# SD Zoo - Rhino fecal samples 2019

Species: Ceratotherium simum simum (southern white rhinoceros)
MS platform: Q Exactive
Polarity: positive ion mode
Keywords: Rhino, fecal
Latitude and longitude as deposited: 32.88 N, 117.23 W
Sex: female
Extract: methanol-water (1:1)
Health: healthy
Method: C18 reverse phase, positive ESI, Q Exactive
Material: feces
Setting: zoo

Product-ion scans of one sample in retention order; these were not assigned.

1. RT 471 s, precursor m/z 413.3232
123.0418=16% 167.2084=7% 209.0784=8% 261.8578=7% 413.3231=100%

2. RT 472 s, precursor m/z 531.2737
64.9777=10% 67.8812=6% 119.0854=100% 120.0892=8% 121.9072=5%
123.0414=11% 125.1084=5% 133.0645=11% 200.9523=6% 208.9699=5%
218.2259=6% 221.2077=5% 249.0938=5% 276.1511=6% 364.3492=6%

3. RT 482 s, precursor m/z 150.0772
67.9353=6% 80.9502=4% 81.0448=4% 81.0701=5% 93.0697=10%
95.0855=11% 99.0332=4% 107.0854=10% 109.0643=5% 109.1011=5%
121.1012=9% 123.0804=6% 126.9718=8% 140.9514=6% 150.0771=100%

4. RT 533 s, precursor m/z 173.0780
67.9754=4% 128.1437=5% 173.0788=100%

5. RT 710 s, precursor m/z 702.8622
90.9766=48% 158.9640=61% 226.9514=100% 227.9561=2% 294.9384=3%
362.9263=11% 430.9147=2%

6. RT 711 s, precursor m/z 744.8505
64.9778=56% 69.0460=4% 90.9764=6% 158.9637=6% 200.9521=100%
226.9506=7% 300.2635=5% 304.8244=5% 336.9266=31%

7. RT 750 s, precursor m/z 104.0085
60.9869=7% 78.9972=16% 84.9599=4% 97.0076=100% 99.0033=6%
